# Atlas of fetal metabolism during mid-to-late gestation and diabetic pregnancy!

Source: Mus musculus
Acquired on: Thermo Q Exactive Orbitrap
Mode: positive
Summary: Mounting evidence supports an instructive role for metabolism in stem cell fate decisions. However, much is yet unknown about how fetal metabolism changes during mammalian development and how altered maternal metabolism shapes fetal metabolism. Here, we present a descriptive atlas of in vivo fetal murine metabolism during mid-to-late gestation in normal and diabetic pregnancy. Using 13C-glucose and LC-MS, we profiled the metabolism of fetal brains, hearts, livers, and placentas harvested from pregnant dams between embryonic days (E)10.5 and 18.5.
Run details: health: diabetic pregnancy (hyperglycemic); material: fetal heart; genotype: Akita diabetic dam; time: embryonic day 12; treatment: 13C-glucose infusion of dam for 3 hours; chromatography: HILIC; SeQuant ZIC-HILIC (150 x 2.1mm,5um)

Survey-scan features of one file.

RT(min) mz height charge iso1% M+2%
0.23 212.1317 3.0e4 - - -
0.29 424.0226 7.7e3 - - -
0.40 234.0883 8.3e3 - - -
0.40 408.3675 4.7e3 - - -
0.46 331.1728 4.9e3 - - -
0.51 468.3882 5.2e3 - - -
0.51 312.1434 4.7e3 - - -
0.57 212.1274 6.7e4 1 7 -
0.57 234.0891 9.2e3 - - -
0.57 171.1201 8.3e3 - - -
0.57 104.0826 6.9e3 - - -
0.57 118.1005 5.8e3 - - -
0.57 402.0409 5.1e3 - - -
0.57 596.2897 4.8e3 - - -
0.57 421.1724 4.7e3 - - -
0.57 194.1288 4.6e3 - - -
0.63 201.1848 6.1e3 - - -
0.63 294.1329 5.6e3 - - -
0.63 125.0961 5.0e3 - - -
0.63 258.2059 4.1e3 - - -
0.68 339.3444 8.8e3 - - -
0.74 254.1494 4.7e3 - - -
0.74 219.1951 3.9e3 - - -
0.80 212.1242 2.0e4 - - -
0.80 171.1045 6.8e3 - - -
0.80 158.1902 4.9e3 - - -
0.80 97.9916 4.8e3 - - -
0.85 435.6634 6.9e3 - - -
0.85 216.1955 5.8e3 - - -
0.85 135.1167 5.4e3 - - -
0.85 211.1439 5.2e3 - - -
0.85 209.1534 4.1e3 - - -
0.85 190.1165 4.0e3 - - -
0.91 127.0754 4.8e3 - - -
0.91 153.0504 4.4e3 - - -
0.97 212.1790 2.9e4 - - -
0.97 173.1363 6.2e3 - - -
0.97 110.0602 5.8e3 - - -
0.97 141.0657 5.5e3 - - -
0.97 526.4300 5.3e3 - - -
0.97 331.1728 4.4e3 - - -
1.02 171.1376 2.2e4 - - -
1.02 201.1482 4.7e3 - - -
1.07 212.0571 2.2e4 - - -
1.07 262.1239 5.7e3 - - -
1.14 234.1187 7.3e3 - - -
1.14 233.9820 5.1e3 - - -
1.14 503.1221 4.6e3 - - -
1.19 212.1307 5.6e4 - - -
1.19 154.9900 8.4e3 - - -
1.24 212.0613 7.2e4 - - -
1.24 212.1385 2.4e4 - - -
1.54 620.4364 2.2e5 - - -
1.59 792.5886 2.2e5 - - -
1.68 348.3100 2.1e5 - - -
1.86 227.1273 2.2e5 - - -
1.91 441.3315 2.0e5 - - -
1.95 228.1591 2.2e5 - - -
1.95 167.1064 2.0e5 - - -
2.00 124.0869 2.2e5 - - -
2.00 244.1541 2.1e5 - - -
2.00 206.1385 2.1e5 - - -
2.00 194.1173 2.0e5 - - -
2.00 304.2224 1.7e5 - - -
2.00 143.1065 1.7e5 - - -
2.00 157.0857 1.3e5 - - -
2.05 79.0218 1.5e5 - - -
2.05 125.0961 1.1e5 - - -
2.05 336.2499 8.7e4 - - -
2.10 383.3260 2.2e5 - - -
2.10 441.1511 1.3e5 - - -
2.10 423.1820 1.2e5 - - -
2.10 327.3363 1.2e5 - - -
2.10 204.0688 8.8e4 - - -
2.15 280.2166 1.7e5 - - -
2.15 162.1123 1.6e5 - - -
2.15 460.2813 1.3e5 - - -
2.15 175.0963 6.1e4 - - -
2.20 359.3146 1.2e5 - - -
2.20 125.0710 1.1e5 - - -
2.25 172.0966 1.6e5 - - -
2.25 197.0934 1.3e5 - - -
2.25 353.2657 1.0e5 - - -
2.25 131.0702 5.8e4 - - -
2.30 100.0761 1.1e5 - - -
2.30 323.1095 1.1e5 - - -
2.30 146.0721 7.5e4 - - -
2.30 132.1019 7.0e4 - - -
2.30 101.0712 4.7e4 - - -
2.30 145.1222 4.4e4 - - -
2.35 296.0983 2.2e5 - - -
2.35 218.1748 2.2e5 - - -
2.35 272.2944 2.1e5 - - -
2.35 207.1228 6.6e4 - - -
2.35 380.0863 6.5e4 - - -
2.35 189.1132 4.6e4 - - -
2.35 214.1070 4.4e4 - - -
2.35 804.5506 4.0e4 - - -
2.41 223.1173 2.2e5 - - -
2.41 192.0687 1.6e5 - - -
2.41 245.0993 6.5e4 - - -
2.41 217.1068 6.3e4 - - -
2.41 432.2372 3.6e4 - - -
2.46 240.1436 1.9e5 - - -
2.46 332.3304 6.2e4 - - -
2.46 123.0586 6.1e4 - - -
2.46 224.1490 4.3e4 - - -
2.46 233.1493 4.1e4 - - -
2.46 282.2166 3.8e4 - - -
2.46 212.0326 2.8e4 - - -
2.51 142.0861 8.2e4 - - -
2.51 159.1127 7.7e4 - - -
2.51 161.0919 6.6e4 - - -
2.51 282.1539 6.1e4 - - -
2.51 262.0236 6.0e4 - - -
2.51 154.0497 5.8e4 - - -
2.51 141.0769 4.7e4 - - -
2.51 124.0969 3.3e4 - - -
2.57 112.0759 6.7e4 - - -
2.57 120.0657 5.9e4 - - -
2.57 210.1335 5.9e4 - - -
2.57 167.0927 5.3e4 - - -
2.57 170.0923 4.8e4 - - -
2.62 138.0548 1.2e5 - - -
2.62 97.0400 1.1e5 - - -
2.62 166.1073 8.7e4 - - -
2.62 176.1279 8.5e4 - - -
2.62 123.0706 4.8e4 - - -
2.62 142.0610 4.7e4 - - -
2.62 148.0966 3.6e4 - - -
2.67 250.0930 1.6e5 - - -
2.67 155.0813 4.9e4 - - -
2.67 149.0807 3.9e4 - - -
2.67 150.0582 3.0e4 - - -
2.67 212.0526 2.6e4 - - -
2.73 176.0916 6.1e4 - - -
2.73 189.1233 5.6e4 - - -
2.73 197.0572 3.4e4 - - -
2.78 210.0794 1.1e5 - - -
2.78 139.0501 1.0e5 - - -
2.78 212.0603 8.7e4 - - -
2.78 158.0810 6.8e4 - - -
2.78 284.3307 5.0e4 - - -
2.78 216.0660 3.3e4 - - -
2.78 141.1133 2.3e4 - - -
2.78 182.0810 1.7e4 - - -
2.83 170.0810 1.6e5 - - -
2.83 146.9802 1.4e5 - - -
2.83 188.0916 7.7e4 - - -
2.83 252.1087 6.7e4 - - -
2.83 402.3569 3.6e4 - - -
2.83 209.1018 2.8e4 - - -
2.83 128.9535 2.4e4 - - -
2.83 133.0793 2.2e4 - - -
2.83 224.1278 2.0e4 - - -
2.83 100.1123 2.0e4 - - -
2.83 121.0398 1.7e4 - - -
2.83 166.9748 1.7e4 - - -
2.88 174.1123 1.7e5 1 10 -
2.88 162.1487 1.6e5 - - -
2.88 168.0654 1.1e5 - - -
2.88 118.1228 8.8e4 - - -
2.88 304.2992 8.0e4 1 25 -
2.88 219.1337 4.2e4 - - -
2.88 286.1027 3.8e4 - - -
2.88 309.3257 3.5e4 - - -
2.88 180.0653 2.7e4 - - -
2.88 196.1178 2.6e4 - - -
2.88 260.1602 2.3e4 - - -
2.88 150.0549 2.1e4 - - -
2.88 175.0501 1.9e4 - - -
2.88 221.0152 1.8e4 - - -
2.93 235.0801 8.8e4 - - -
2.93 219.0182 5.4e4 - - -
2.93 212.0126 5.1e4 - - -
2.93 130.0499 1.9e4 - - -
2.99 168.1018 5.7e4 - - -
2.99 212.1258 5.1e4 - - -
2.99 163.0500 4.2e4 - - -
2.99 245.0587 2.0e4 - - -
2.99 145.0970 1.9e4 - - -
2.99 269.1601 1.8e4 - - -
2.99 110.0603 1.7e4 - - -
2.99 424.1847 1.6e4 - - -
3.04 240.1015 1.1e5 1 21 -
3.04 212.1048 7.3e4 - - -
3.04 148.1330 7.2e4 - - -
3.04 220.1288 6.4e4 - - -
3.04 256.0586 5.2e4 - - -
3.04 462.1510 3.8e4 - - -
3.04 101.0601 3.7e4 - - -
3.04 122.0238 3.5e4 - - -
3.04 206.0809 2.9e4 - - -
3.04 118.0613 1.7e4 - - -
3.04 191.1277 1.2e4 - - -
3.09 220.2051 5.1e4 - - -
3.09 212.1766 4.7e4 - - -
3.09 203.1025 3.2e4 - - -
3.09 164.0917 2.7e4 - - -
3.09 191.0701 2.3e4 - - -
